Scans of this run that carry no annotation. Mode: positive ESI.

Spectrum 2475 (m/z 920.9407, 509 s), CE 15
866.582:100 806.974:60 909.738:56 887.551:54 852.838:49 870.206:48 120.082:48 918.969:47 863.235:46 818.912:43 914.278:42 895.781:40 915.448:38 728.223:35 904.403:34 884.942:34 895.011:34 770.461:33 917.416:33 852.435:32 907.472:31 857.412:31 909.759:31 919.085:31 752.311:31 787.740:30 907.524:30 129.103:29

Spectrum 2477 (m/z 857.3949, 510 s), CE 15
186.987:100 153.832:47 852.557:47 120.081:45 784.180:41 819.611:40 770.911:40 129.103:36 849.052:36 771.537:35 820.074:29 842.816:29 845.000:28 853.461:27 753.644:27 834.998:26 810.662:26 804.549:26 136.076:25 827.048:25 852.349:24 844.747:24 766.657:23 835.085:23 778.784:23 855.146:22 640.370:22 755.906:22

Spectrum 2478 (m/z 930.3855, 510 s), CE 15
866.413:100 923.310:95 919.021:72 866.280:64 911.553:61 814.928:60 918.256:53 921.487:52 890.323:51 726.540:50 915.023:47 910.757:46 893.146:46 562.809:45 883.078:44 735.358:43 798.304:42 909.690:40 815.161:40 120.082:39 926.118:39 878.862:38 84.081:37 910.577:37 798.015:36 784.802:36 768.201:36 871.807:35

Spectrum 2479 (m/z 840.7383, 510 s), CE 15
818.820:100 838.463:98 839.156:98 838.596:83 129.103:82 120.082:79 831.384:77 819.185:73 787.388:71 790.519:65 835.833:63 835.960:62 84.081:60 838.894:59 651.422:48 86.097:41 736.751:39 136.076:38 739.906:38 794.950:37 746.758:36 823.509:36 187.147:35 798.558:35 830.269:35 809.611:33 835.736:32 819.531:32

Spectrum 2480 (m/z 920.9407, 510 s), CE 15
910.927:100 892.951:79 894.844:74 900.497:70 896.382:69 863.780:67 917.749:65 86.097:65 862.750:64 785.373:62 836.085:53 844.366:52 905.720:51 806.737:48 853.135:46 886.297:46 796.405:44 916.068:43 864.504:42 120.080:42 136.076:40 763.826:40 904.447:40 869.991:39 552.074:38 910.365:38 823.293:37 911.269:37

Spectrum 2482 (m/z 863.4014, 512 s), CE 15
732.585:100 88.953:100 833.122:100 181.196:98 83.881:95 814.134:93 848.021:93 234.946:92 838.900:90 804.482:90 834.683:89 857.443:87 850.535:84 812.082:81 776.173:78 52.058:76 814.216:71 743.024:71 778.038:66 748.394:65 115.126:63 837.279:61 821.374:58 120.081:57 126.937:56 842.297:56 72.944:56 155.915:54

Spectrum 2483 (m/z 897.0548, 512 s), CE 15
887.743:100 784.046:71 890.598:58 120.081:57 845.588:54 861.645:51 841.786:49 86.097:48 136.077:45 864.574:42 778.675:42 129.103:42 891.114:39 782.344:39 879.221:38 889.388:35 700.360:34 895.058:33 312.912:33 828.393:32 884.149:32 888.994:32 740.872:32 709.469:32 886.730:32 821.130:31 886.331:31 766.215:31

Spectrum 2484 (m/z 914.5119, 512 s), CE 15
864.086:100 886.702:99 798.869:80 836.524:64 899.227:59 902.611:59 129.105:56 865.826:54 866.189:54 858.415:53 805.671:51 136.077:50 691.015:48 859.135:48 864.458:48 843.069:47 726.667:46 893.391:43 894.469:42 760.423:41 735.334:41 901.770:40 899.937:40 863.603:38 825.910:38 905.669:37 863.629:37 897.550:36

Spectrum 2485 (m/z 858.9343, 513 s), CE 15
176.116:100 835.260:96 84.081:94 854.191:90 120.082:89 777.711:87 129.103:83 744.051:66 845.614:64 817.099:63 736.209:63 753.678:63 795.870:58 830.426:57 684.156:57 850.477:56 86.097:55 750.000:54 847.031:54 70.065:51 834.825:50 761.703:50 794.605:49 852.274:48 779.599:47 740.392:47 843.325:44 834.286:44

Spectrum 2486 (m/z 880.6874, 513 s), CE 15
860.105:100 129.104:97 853.461:84 858.280:78 879.077:74 833.429:73 120.082:69 845.591:67 849.041:64 86.098:64 844.233:62 859.682:60 735.820:58 746.894:52 766.331:51 876.528:51 684.927:50 858.205:50 136.078:50 838.549:50 864.852:47 832.255:47 856.693:47 800.414:46 772.722:45 805.954:44 70.066:43 825.305:42

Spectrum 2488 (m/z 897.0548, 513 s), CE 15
839.951:100 879.379:99 897.057:78 697.038:71 852.715:68 809.989:66 129.103:64 868.496:61 894.828:61 757.892:56 856.945:55 751.339:55 775.626:52 692.654:49 892.615:49 728.298:48 814.405:48 136.076:48 84.081:47 86.097:46 885.552:44 885.170:39 884.316:38 858.000:37 816.537:37 893.634:36 849.716:35 830.615:34

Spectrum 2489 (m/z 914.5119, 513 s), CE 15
760.567:100 840.432:81 848.497:80 904.851:76 828.852:74 750.960:71 903.393:70 736.371:69 905.374:68 828.629:65 129.103:63 847.210:63 856.741:62 895.877:60 906.556:60 910.217:60 792.959:59 799.509:58 878.394:57 788.437:56 882.871:56 865.415:55 733.452:55 908.246:55 814.917:54 662.030:53 907.392:52 898.760:51

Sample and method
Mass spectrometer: Waters SYNAPT G2-S
